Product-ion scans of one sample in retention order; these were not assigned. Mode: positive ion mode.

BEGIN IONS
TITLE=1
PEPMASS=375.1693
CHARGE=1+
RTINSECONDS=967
263.0460 46
319.1083 100
375.1710 60
END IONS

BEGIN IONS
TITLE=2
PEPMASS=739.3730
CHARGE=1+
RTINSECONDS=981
253.1188 33
487.1832 33
488.5515 51
519.3279 39
531.4467 32
545.3986 100
641.7335 35
679.6722 45
681.3716 45
722.3150 62
END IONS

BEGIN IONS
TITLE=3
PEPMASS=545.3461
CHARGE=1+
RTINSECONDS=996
104.1064 36
105.1091 5
184.0725 100
185.0760 18
204.8524 2
220.1313 6
318.2381 3
318.9683 3
446.5473 2
527.3293 8
END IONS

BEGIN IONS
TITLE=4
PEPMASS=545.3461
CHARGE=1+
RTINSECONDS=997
167.8837 4
184.0416 13
318.2392 11
485.2161 100
486.2015 5
487.3537 9
500.4454 4
526.4847 6
527.3359 74
528.3654 10
END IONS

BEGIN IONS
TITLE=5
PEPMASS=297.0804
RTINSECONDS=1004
137.0421 2
151.0534 2
219.1277 8
225.1408 2
251.2132 2
261.2531 8
262.2610 4
279.1828 54
280.3116 15
281.0368 100
END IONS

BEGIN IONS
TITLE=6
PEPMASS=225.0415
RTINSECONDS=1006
123.0854 10
137.0263 9
165.0939 9
179.1797 16
189.1157 14
197.1583 10
207.0925 94
208.1712 27
208.9369 100
211.0721 8
END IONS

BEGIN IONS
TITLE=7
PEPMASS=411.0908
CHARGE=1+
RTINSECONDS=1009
216.9964 26
351.3469 11
354.2757 100
355.2963 38
375.3930 12
392.4067 21
393.3311 87
394.4403 20
395.3596 50
396.3853 12
END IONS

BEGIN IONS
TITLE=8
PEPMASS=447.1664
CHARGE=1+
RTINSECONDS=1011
141.0174 6
215.0825 12
223.0406 13
258.9835 18
271.1633 16
279.0651 28
289.0850 8
335.1045 100
391.0592 97
429.3981 10
END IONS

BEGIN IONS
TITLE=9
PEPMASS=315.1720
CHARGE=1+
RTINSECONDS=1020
117.0088 100
120.9977 3
193.0677 15
195.0707 5
219.1332 2
237.1334 2
297.1521 12
END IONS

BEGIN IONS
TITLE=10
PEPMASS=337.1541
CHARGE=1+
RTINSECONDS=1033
109.0856 6
165.1441 9
235.2405 5
263.2924 6
277.2480 6
279.2717 12
281.2213 5
291.3622 12
319.2726 100
320.2636 13
END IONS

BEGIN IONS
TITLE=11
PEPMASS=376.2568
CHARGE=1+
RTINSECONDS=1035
293.1839 72
294.3098 12
302.2906 26
303.2083 12
316.2303 18
319.1324 38
320.1237 100
321.0758 11
358.2491 92
359.2509 66
END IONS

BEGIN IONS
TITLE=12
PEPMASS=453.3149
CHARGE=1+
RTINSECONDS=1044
259.1493 12
379.3868 10
381.3333 27
382.3238 9
393.2364 26
395.2677 18
407.4066 13
411.4417 11
435.3574 100
436.4178 37
END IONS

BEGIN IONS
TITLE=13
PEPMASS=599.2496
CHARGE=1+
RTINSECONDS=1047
181.0255 4
184.0727 18
227.0461 4
257.0561 3
283.1085 10
313.1190 50
369.1813 20
487.1259 18
543.1888 100
599.2512 36
END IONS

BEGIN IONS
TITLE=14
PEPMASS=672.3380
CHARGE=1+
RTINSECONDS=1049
546.3748 6
552.4069 12
560.9898 8
574.4379 13
588.1382 6
596.3226 7
612.4472 9
617.2950 100
654.5682 20
655.6183 40
END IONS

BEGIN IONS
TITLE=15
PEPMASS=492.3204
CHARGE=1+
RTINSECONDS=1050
215.1755 6
320.3961 3
379.3921 4
380.2399 3
407.1499 3
435.3210 4
436.3564 6
448.4728 3
474.4838 30
475.3599 100
END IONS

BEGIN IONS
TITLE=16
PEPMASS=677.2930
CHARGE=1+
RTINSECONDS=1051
409.1735 22
471.1293 6
621.2327 21
622.2347 1
677.2950 100
END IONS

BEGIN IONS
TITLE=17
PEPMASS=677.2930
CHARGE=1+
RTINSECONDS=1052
409.2343 11
410.2459 6
471.2654 34
472.2552 7
564.5585 6
565.5229 9
621.3408 100
622.4062 42
658.7645 6
659.5745 18
END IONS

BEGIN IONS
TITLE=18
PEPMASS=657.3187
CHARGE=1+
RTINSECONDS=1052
314.1226 8
315.1249 7
369.1803 12
370.1848 19
371.1870 17
544.1918 29
545.1943 67
600.2527 17
601.2567 100
657.3192 39
END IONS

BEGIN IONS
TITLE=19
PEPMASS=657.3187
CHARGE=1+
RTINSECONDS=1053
544.3682 3
545.2509 11
571.5490 4
572.3451 4
597.5298 2
599.5147 4
600.3295 23
601.3216 100
627.3495 3
639.4490 5
END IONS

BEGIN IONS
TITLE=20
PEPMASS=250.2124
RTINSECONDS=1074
135.1501 16
138.1198 11
162.1168 13
175.1551 18
176.1511 22
190.2202 10
215.1932 20
231.2911 24
232.1476 65
233.2099 100
END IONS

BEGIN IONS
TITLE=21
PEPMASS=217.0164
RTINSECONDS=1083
121.0375 39
133.0524 62
135.0338 52
147.0506 68
155.0454 24
157.0964 39
161.0352 100
175.0513 68
189.1046 48
199.0997 31
END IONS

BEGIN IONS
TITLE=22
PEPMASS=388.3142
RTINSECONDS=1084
269.2248 18
302.8260 6
315.2195 5
328.1492 20
329.1186 6
332.1968 13
344.3722 10
347.1887 6
370.3659 34
371.2525 100
END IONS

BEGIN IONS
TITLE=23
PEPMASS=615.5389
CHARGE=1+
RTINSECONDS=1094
140.1430 16
348.2859 1
364.2810 2
460.4107 4
475.3972 1
476.4052 9
486.4260 1
502.4198 4
503.4159 11
615.5406 100
END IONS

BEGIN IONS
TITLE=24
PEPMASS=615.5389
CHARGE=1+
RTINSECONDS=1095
140.0338 3
364.2902 4
460.4433 8
475.5014 3
476.4425 36
477.4380 2
502.4704 17
503.4369 100
504.4389 7
598.4714 2
END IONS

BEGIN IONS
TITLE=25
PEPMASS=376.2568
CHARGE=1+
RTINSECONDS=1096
292.1279 4
293.2404 29
302.1986 10
316.1764 100
317.1605 7
318.9717 5
320.1962 26
357.4085 6
358.2609 34
359.3254 20
END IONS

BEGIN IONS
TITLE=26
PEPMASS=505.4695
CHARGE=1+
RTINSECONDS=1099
109.1008 7
128.9527 15
243.0419 6
363.2890 8
364.2918 100
375.1691 7
376.1730 16
432.2351 11
447.3323 6
449.2054 6
END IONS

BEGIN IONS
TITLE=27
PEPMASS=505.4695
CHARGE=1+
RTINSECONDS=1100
228.2188 5
243.1723 17
261.2124 21
278.2172 100
363.2942 13
364.3149 77
445.4150 8
449.1464 22
487.3841 40
488.3297 73
END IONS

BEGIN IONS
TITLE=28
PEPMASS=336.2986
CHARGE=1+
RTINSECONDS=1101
240.1731 9
263.3166 9
276.2687 26
278.2508 14
279.3235 11
280.2241 24
294.3163 11
301.2515 19
318.3826 100
319.2821 44
END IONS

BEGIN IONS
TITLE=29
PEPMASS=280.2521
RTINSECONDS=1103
163.1036 3
164.0974 4
165.1077 3
178.1367 3
179.1635 3
243.2210 4
244.2000 11
245.2346 36
262.2533 31
263.2367 100
END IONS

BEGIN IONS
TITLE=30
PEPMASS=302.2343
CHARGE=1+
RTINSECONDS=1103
102.9811 1
108.9718 1
194.1920 1
240.1507 1
302.2350 100
END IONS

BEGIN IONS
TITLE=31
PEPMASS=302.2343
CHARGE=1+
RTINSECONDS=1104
135.0816 3
149.0112 4
175.1323 4
187.0957 6
201.1279 4
243.2356 6
267.2718 24
275.2494 9
284.1513 19
285.1797 100
END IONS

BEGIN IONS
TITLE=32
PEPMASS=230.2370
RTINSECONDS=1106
74.0317 10
88.0378 100
89.0276 39
102.0647 79
103.0436 48
116.0450 26
117.0683 23
130.0680 12
131.1039 15
159.1557 12
END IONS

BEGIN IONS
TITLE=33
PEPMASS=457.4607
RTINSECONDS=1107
228.1862 53
229.1878 100
230.1696 57
325.1877 1
439.3242 3
440.3122 1
END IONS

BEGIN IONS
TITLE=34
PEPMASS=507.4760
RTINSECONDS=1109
166.0880 100
228.2311 4
279.7000 27
280.2010 9
281.1529 9
299.1620 8
331.1677 5
334.2048 9
422.1617 6
449.3538 4
END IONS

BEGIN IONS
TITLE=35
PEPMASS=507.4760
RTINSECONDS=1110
279.2638 12
280.1671 13
336.2061 9
422.4070 12
431.3355 18
447.3260 25
449.2249 14
450.5531 11
489.3536 100
490.3243 29
END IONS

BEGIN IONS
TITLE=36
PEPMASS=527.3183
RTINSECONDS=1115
134.9887 6
149.0386 4
163.0583 3
191.0674 90
398.1773 83
452.4021 3
453.6577 12
454.2706 54
509.5332 26
510.3477 100
END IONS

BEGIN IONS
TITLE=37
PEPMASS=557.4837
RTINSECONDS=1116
329.1887 22
330.1706 100
331.1537 24
363.3988 26
416.3420 58
418.4987 32
444.2427 28
497.5551 25
539.3771 76
540.3762 48
END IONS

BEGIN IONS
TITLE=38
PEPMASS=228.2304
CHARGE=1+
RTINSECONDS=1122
88.0671 100
97.1326 12
100.0716 15
102.0927 48
109.0147 9
116.1393 27
128.0840 4
130.1447 8
144.1745 9
186.1891 6
END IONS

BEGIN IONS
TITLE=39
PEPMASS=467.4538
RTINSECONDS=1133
228.1920 46
240.1906 100
353.0997 57
353.9568 22
362.1201 8
393.4084 4
407.3513 11
431.2560 4
449.3610 28
450.4223 7
END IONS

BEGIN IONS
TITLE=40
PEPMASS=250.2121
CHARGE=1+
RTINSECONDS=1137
95.0178 17
110.9562 13
123.0763 9
133.1371 18
137.1584 11
151.0714 14
160.9158 16
203.1390 11
231.2213 61
232.2466 100
END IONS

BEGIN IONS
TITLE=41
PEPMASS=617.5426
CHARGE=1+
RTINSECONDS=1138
461.4897 5
462.4955 9
463.4996 5
476.4977 12
477.4874 24
478.4902 13
502.5270 7
503.5340 48
504.5111 100
505.4955 50
END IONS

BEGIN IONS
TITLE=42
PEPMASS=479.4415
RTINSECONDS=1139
156.0540 29
163.0152 25
181.0247 14
317.1536 17
318.1612 100
319.1663 23
367.1363 37
419.2543 96
419.8477 21
420.2580 82
END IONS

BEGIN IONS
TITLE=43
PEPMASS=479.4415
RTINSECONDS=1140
250.2199 44
251.1958 100
252.1816 75
340.2113 7
367.1821 14
419.3463 28
420.3151 27
421.3820 13
461.4108 52
462.4259 13
END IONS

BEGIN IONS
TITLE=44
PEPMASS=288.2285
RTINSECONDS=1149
88.0875 16
105.9977 100
215.2063 8
218.0878 10
227.1349 31
228.1873 23
232.1856 13
246.2758 7
270.1571 34
271.1592 33
END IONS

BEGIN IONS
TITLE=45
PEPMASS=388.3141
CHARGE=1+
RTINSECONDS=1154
111.9213 49
129.9320 21
133.0852 6
187.2375 6
245.9183 6
300.2281 26
340.1698 15
370.2743 11
371.2736 6
388.3183 100
END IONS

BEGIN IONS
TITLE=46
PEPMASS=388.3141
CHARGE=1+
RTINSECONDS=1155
235.1824 23
315.2400 9
317.2993 9
328.2672 17
332.2368 13
346.2943 7
358.4369 9
370.3714 48
371.3044 100
374.3426 9
END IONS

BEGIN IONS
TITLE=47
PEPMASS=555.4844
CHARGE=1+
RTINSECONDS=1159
163.0633 4
243.1243 18
261.1465 27
278.1719 100
327.0994 12
495.4314 7
497.2902 90
537.3649 15
538.5629 7
547.0328 5
END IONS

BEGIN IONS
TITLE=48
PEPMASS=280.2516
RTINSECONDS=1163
164.1069 3
165.1607 3
178.1451 3
179.2240 3
184.2016 2
243.2116 3
244.2411 9
245.2399 41
262.2741 27
263.2560 100
END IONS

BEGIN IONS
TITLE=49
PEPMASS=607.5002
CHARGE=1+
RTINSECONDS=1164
294.3100 16
523.4052 34
547.5347 11
549.5208 12
551.4502 13
571.5405 12
589.5587 100
590.5271 31
591.4234 11
598.9340 11
END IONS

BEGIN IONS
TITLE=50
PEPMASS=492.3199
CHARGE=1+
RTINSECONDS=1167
407.0928 1
419.2933 2
432.3284 1
456.5097 1
474.3866 14
475.3378 100
476.2401 1
END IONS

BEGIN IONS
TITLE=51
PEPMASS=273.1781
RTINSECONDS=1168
135.0022 37
149.0888 31
163.0826 18
175.1107 11
177.1046 11
189.1367 21
203.0928 19
217.2035 44
255.2148 100
273.1768 15
END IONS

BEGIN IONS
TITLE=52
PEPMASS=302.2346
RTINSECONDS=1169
120.1339 1
164.8936 1
199.8941 1
204.0778 1
217.1210 1
218.1244 1
275.1726 1
285.2212 2
302.2365 100
END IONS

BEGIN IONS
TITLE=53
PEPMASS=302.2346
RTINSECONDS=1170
187.1820 3
189.2128 3
201.2220 6
217.0734 4
218.0476 8
243.1644 4
257.1666 4
267.2107 23
284.2505 11
285.2139 100
END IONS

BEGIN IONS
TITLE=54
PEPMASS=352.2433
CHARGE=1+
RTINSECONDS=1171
165.1120 5
193.0677 6
194.1407 8
270.3319 5
293.1848 7
294.2941 5
310.3627 8
317.3507 13
334.3321 90
335.3341 100
END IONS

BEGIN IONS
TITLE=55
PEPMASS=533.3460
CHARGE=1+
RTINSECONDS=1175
392.3110 57
473.3565 39
475.3861 23
477.3716 23
487.1025 38
488.4109 20
514.7593 28
515.5534 100
516.4935 23
524.9622 19
END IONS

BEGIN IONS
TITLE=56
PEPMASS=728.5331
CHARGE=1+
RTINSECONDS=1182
251.0457 12
307.1082 50
363.1706 100
419.2331 9
END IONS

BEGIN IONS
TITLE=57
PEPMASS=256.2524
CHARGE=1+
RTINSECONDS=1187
150.1046 3
157.0447 3
164.0905 4
171.0933 4
219.2124 5
220.1747 60
221.1923 21
237.2595 4
238.1725 100
239.1690 37
END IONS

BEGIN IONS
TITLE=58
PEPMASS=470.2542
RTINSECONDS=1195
217.0010 100
276.3013 7
277.1860 5
331.4064 2
410.3006 3
412.3430 3
434.3481 3
451.4566 4
452.3851 15
453.3323 11
END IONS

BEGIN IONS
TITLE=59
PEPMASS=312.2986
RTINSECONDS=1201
151.0956 9
152.0596 5
185.9995 5
239.2927 5
270.2504 10
276.2455 13
277.1732 7
284.2853 100
294.2263 51
295.2179 11
END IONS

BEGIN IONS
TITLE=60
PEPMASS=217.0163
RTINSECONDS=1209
121.1428 16
133.1489 59
147.0459 61
155.0888 90
157.1255 66
161.1475 70
173.0728 100
175.0976 69
189.0693 16
199.1662 98
END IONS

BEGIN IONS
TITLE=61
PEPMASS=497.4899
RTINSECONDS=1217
104.1062 46
184.0726 87
203.1386 26
242.9435 78
243.2497 31
243.9406 77
244.9411 100
364.0172 71
365.0198 48
441.2141 23
END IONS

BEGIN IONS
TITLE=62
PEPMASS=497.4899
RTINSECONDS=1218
242.2669 30
243.1913 50
244.1924 29
254.2156 48
255.2402 100
256.2559 65
437.3434 10
441.3276 11
479.4214 31
480.3469 9
END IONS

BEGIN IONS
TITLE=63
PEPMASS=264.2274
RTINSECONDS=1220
109.0467 13
123.0519 16
135.0454 28
149.1228 16
163.0862 13
175.1309 23
194.1970 14
208.1943 14
245.1979 100
246.2194 62
END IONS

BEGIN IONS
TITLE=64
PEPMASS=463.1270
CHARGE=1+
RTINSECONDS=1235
193.0202 10
297.1879 13
318.3112 9
403.2754 30
405.4470 14
407.2660 9
427.5167 10
444.6835 19
445.4000 100
446.3106 29
END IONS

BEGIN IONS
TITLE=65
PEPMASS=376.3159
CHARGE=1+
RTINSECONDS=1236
223.0384 6
279.1570 6
293.1514 8
302.2531 11
316.1717 52
318.2915 4
320.2012 6
321.0408 100
358.2373 19
359.2541 13
END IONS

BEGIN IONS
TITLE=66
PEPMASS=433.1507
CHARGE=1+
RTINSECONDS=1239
159.0087 3
215.0815 11
222.9948 8
244.9540 10
271.1906 8
279.0857 29
321.0396 30
335.1560 70
377.0801 100
416.3936 4
END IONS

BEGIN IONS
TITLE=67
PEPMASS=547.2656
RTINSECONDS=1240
293.2207 19
459.3048 13
487.1424 25
489.3488 32
490.2555 40
491.3336 89
503.1918 14
528.5294 16
529.4578 100
530.4898 32
END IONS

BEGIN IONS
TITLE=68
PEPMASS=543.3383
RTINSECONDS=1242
283.3107 24
458.0479 46
459.2660 18
469.3869 27
483.3824 61
485.2530 34
487.2036 88
524.8961 22
525.5771 100
526.5374 34
END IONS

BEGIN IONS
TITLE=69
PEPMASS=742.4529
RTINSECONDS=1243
451.2863 32
593.8488 31
627.5966 30
630.6952 47
657.0411 62
658.3661 90
682.4261 60
686.5344 31
724.4725 100
725.5251 84
END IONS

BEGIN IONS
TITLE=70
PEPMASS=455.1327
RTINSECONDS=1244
213.0611 15
375.2453 14
395.2285 18
397.3875 18
399.3060 13
409.3563 27
436.3650 30
437.3039 100
438.2950 18
446.8072 57
END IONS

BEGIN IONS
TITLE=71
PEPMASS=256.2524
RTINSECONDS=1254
143.0283 5
150.0530 6
164.0648 4
171.1927 3
202.1918 4
219.1839 8
220.1851 44
221.1724 48
238.2119 75
239.1986 100
END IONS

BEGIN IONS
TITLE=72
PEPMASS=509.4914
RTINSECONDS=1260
128.9533 10
171.1375 13
172.1400 8
184.0725 11
367.2834 7
368.2865 100
387.3016 20
411.0981 17
449.2145 8
509.4881 7
END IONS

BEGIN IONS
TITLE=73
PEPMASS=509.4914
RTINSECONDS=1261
254.2329 55
255.2346 100
256.2397 53
368.4271 41
387.3934 15
449.3139 18
451.5396 7
467.3114 10
491.4675 46
492.4856 26
END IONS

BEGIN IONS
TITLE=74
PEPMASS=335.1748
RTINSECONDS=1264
123.0578 8
151.0784 8
223.0850 20
243.2328 43
265.1235 11
271.2002 20
277.2039 10
279.0895 77
299.3094 13
317.2519 100
END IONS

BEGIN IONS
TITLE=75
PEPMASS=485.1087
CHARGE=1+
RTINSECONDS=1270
132.9531 6
242.1946 97
243.1941 100
244.2039 13
303.2546 4
424.3376 7
425.2572 3
466.3775 7
467.3263 16
468.3470 4
END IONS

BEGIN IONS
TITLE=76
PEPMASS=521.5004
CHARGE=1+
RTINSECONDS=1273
117.9405 20
128.9529 55
241.0851 41
241.9430 100
242.2469 66
242.9448 56
259.9686 22
298.0987 21
409.6611 22
461.3621 27
END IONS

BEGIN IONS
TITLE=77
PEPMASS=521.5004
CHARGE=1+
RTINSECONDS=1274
242.2126 15
245.1929 8
263.2021 12
280.2312 100
280.8620 3
461.3372 2
503.4501 4
504.3834 2
END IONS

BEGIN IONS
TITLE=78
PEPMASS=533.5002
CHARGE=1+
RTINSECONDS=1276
237.2254 2
245.1959 6
254.2205 59
263.1837 15
280.2554 100
281.1047 2
473.3950 2
515.4562 5
516.3986 5
525.1078 2
END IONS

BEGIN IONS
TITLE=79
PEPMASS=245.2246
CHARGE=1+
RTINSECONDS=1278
121.0490 31
133.0414 35
147.0846 56
149.0827 36
161.1088 85
163.1128 49
175.1251 100
176.1011 29
189.1357 56
203.1595 29
END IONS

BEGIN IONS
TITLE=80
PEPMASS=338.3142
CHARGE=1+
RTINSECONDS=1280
212.0526 26
226.0807 30
240.0933 29
268.2502 24
280.2840 23
282.2347 34
296.2715 34
310.1747 27
320.3661 100
321.2918 49
END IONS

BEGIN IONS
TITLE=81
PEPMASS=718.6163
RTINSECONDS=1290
162.0368 7
184.0721 11
299.2357 100
299.7384 59
302.2456 14
428.2148 18
446.1911 7
554.0490 7
668.3566 8
681.9985 8
END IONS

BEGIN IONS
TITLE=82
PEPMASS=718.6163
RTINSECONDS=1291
428.2935 1
439.2164 13
578.8121 100
579.5269 8
658.5677 2
659.5984 2
661.6994 1
687.3767 3
700.4772 4
701.5244 7
END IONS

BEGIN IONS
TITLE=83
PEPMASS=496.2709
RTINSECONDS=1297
184.0112 12
216.9735 90
302.2528 100
422.3868 6
435.3694 5
436.3163 11
440.3669 7
477.5067 14
478.3886 52
479.4138 33
END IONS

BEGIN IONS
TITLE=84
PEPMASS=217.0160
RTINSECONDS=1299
57.0499 8
85.0608 7
105.0430 8
118.9895 36
131.0077 4
133.0269 100
147.0405 88
161.0594 45
175.0726 28
199.0219 6
END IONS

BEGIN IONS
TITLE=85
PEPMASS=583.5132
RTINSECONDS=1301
219.1578 65
304.2947 54
443.3376 100
444.0674 30
460.4692 30
486.3976 38
523.4288 54
525.4973 35
565.4387 76
566.3831 49
END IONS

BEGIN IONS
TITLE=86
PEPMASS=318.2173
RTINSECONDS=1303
157.1023 12
163.1177 14
179.1232 20
189.1769 10
191.1763 11
217.2134 10
234.2429 22
258.1925 18
300.3003 100
301.2541 99
END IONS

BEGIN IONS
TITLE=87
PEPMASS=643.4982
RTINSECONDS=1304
377.2518 15
378.2597 5
402.2599 3
445.3143 80
475.3121 11
489.3762 23
501.3765 7
531.3742 98
557.4381 27
643.4969 100
END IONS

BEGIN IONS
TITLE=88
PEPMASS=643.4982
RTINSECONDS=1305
378.3037 4
445.4025 11
460.4642 1
475.3750 4
489.4725 2
501.4871 3
531.4468 100
557.5350 11
613.5630 2
625.5541 2
END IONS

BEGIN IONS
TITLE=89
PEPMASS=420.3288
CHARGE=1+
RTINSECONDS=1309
171.1115 57
266.3012 12
403.2964 100
END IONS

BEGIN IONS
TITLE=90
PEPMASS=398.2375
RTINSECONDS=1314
103.0741 1
128.9528 2
141.1470 1
292.0647 1
309.2776 19
329.8535 1
338.1768 1
340.8809 1
380.3515 2
398.2396 100
END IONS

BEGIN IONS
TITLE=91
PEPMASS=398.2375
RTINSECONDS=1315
309.2469 100
337.2273 11
338.1853 41
340.2485 6
341.2080 4
362.3710 7
363.3335 15
379.3677 8
380.2872 68
381.3518 14
END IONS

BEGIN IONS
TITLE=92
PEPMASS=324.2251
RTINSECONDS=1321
212.1851 20
226.1600 33
240.2711 34
254.2374 33
268.3210 42
282.3198 68
296.3360 31
305.3358 33
306.2780 100
307.2487 53
END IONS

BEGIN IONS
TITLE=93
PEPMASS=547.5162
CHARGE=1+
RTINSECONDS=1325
245.2720 7
263.2244 13
268.2460 33
280.2484 100
443.3480 2
461.3449 2
487.3082 3
489.4803 1
529.4802 5
530.5055 6
END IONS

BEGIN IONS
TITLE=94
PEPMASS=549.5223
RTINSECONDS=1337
246.1851 8
263.2051 7
264.2879 13
268.1967 21
269.2318 37
270.2058 15
280.2446 54
281.2518 100
282.2183 51
531.4745 11
END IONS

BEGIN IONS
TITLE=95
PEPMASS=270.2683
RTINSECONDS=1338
157.0648 2
164.0771 2
165.1433 3
178.1642 2
199.1643 3
233.2164 7
234.2066 15
235.1938 54
252.2184 23
253.2286 100
END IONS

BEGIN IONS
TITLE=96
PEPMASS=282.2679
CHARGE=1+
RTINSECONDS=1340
150.0711 2
166.0967 2
185.1988 3
222.1943 4
245.2171 2
246.2285 44
247.2229 7
263.2820 6
264.2155 100
265.2100 18
END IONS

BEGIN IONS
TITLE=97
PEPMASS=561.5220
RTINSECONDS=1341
246.2540 5
263.2517 6
264.1850 15
265.2073 7
280.2228 59
281.2146 100
282.2412 53
526.5020 7
543.4736 15
544.5682 23
END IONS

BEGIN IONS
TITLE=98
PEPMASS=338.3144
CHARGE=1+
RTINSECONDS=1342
104.0380 35
123.1159 34
124.1181 32
172.0061 86
186.0211 40
200.0374 36
226.0510 44
282.3145 41
296.2943 65
296.3297 100
END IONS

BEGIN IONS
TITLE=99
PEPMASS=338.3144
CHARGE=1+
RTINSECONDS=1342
212.1689 22
226.1581 30
240.2365 28
254.1396 18
268.2207 18
278.2229 15
282.2422 31
296.3307 38
320.2933 100
321.3836 72
END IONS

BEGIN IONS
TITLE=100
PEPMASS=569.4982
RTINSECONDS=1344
430.9225 21
465.3754 21
481.5235 28
483.4154 19
485.3488 23
495.4351 24
509.3960 39
551.4240 100
552.3912 56
553.4601 24
END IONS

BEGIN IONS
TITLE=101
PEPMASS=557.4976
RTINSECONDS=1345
233.2199 10
278.1711 10
473.3287 10
484.4104 11
497.3986 19
499.4212 23
501.2317 12
522.4963 17
539.3557 58
540.4589 100
END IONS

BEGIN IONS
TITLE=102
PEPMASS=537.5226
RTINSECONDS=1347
184.0731 20
281.0500 21
282.0496 19
304.9025 24
405.3310 16
416.0386 16
419.8502 39
463.3742 15
477.3896 22
478.8629 100
END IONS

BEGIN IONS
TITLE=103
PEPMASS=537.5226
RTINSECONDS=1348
234.2372 3
251.3174 2
268.2281 53
269.2467 100
270.2214 55
477.4293 7
478.7507 2
519.4887 12
520.3016 9
521.0214 3
END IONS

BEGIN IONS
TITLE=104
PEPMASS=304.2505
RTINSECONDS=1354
100.8907 3
162.8024 4
173.0957 5
201.1268 100
202.1301 74
219.1375 8
220.1396 8
269.2275 4
287.2351 8
END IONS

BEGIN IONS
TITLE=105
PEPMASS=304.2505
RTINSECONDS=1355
173.1184 3
177.0708 4
201.1001 100
202.1083 35
203.1583 3
219.1172 9
269.2587 11
286.2379 5
287.2827 37
304.2491 14
END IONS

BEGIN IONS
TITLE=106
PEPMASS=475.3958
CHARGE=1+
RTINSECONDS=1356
140.1066 2
209.1503 10
291.2282 2
321.2750 18
348.2497 1
363.2732 36
403.3531 4
404.3126 1
460.3748 7
475.3972 100
END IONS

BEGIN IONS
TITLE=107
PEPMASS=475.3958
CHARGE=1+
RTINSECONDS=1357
209.1031 5
321.2818 33
322.2217 2
363.2726 100
364.2764 5
403.3761 11
419.2904 3
457.3500 3
460.4196 25
461.4248 2
END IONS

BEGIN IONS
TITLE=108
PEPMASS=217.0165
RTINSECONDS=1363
118.9899 62
133.0327 100
147.0509 91
155.0753 41
157.0302 44
161.1063 57
173.0472 40
175.1689 39
189.1909 13
199.1560 51
END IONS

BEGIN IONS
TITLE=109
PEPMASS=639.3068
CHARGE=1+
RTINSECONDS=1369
337.0228 5
338.0262 5
393.0852 7
394.0884 12
395.0900 10
526.1814 19
527.1839 40
582.2441 24
583.2464 100
639.3101 10
END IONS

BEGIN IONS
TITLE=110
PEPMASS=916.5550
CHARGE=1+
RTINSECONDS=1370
164.1643 2
197.0641 1
228.2214 1
253.0131 2
337.0247 2
393.0853 6
525.1776 25
581.2405 100
632.4056 1
637.3019 27
END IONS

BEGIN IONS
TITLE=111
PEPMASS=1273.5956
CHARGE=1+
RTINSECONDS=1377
337.0209 3
393.0857 10
523.3091 1
525.1763 26
581.2405 100
637.3023 25
919.2847 1
920.9156 2
966.2969 2
1084.1102 2
END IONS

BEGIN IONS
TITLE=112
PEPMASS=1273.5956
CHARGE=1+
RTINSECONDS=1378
469.1835 2
525.2337 13
581.3073 38
637.3562 100
END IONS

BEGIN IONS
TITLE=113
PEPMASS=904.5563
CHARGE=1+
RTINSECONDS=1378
268.2625 3
337.0224 2
393.0849 6
469.1166 2
525.1773 22
581.2407 100
637.3027 32
END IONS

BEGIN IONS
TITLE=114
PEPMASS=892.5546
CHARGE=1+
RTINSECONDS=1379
256.2626 12
337.0219 2
393.0854 6
525.1780 21
581.2407 100
637.3030 33
END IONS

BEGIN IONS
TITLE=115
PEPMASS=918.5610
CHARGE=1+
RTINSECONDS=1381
337.0226 21
338.0258 11
393.0850 28
394.0883 22
525.1779 26
526.1813 51
527.1838 32
581.2409 39
582.2440 100
583.2463 80
END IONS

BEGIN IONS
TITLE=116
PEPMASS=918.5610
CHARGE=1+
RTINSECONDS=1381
280.2751 5
281.2773 4
282.3502 1
581.3827 2
582.3785 4
583.3776 3
637.4911 30
638.4649 100
639.3702 99
640.0721 3
END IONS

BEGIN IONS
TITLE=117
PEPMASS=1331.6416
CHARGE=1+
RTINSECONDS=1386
610.3389 22
659.3407 38
1013.2734 100
1048.8859 33
1079.1720 16
1246.8077 43
1274.6774 21
1300.6833 22
1307.3528 30
1314.0774 29
END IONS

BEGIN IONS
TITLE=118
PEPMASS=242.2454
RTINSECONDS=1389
88.0708 28
102.1053 26
111.0608 16
116.0543 20
182.0451 19
199.1389 18
200.1670 23
206.1977 17
224.2223 100
225.1967 71
END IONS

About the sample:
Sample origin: Homo sapiens
Instrument: LTQ Orbitrap Velos
Run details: time: 18 hours; method: lipidomics, positive mode; material: Calu-3 2B4 cells; treatment: icMERS-CoV infection
Study: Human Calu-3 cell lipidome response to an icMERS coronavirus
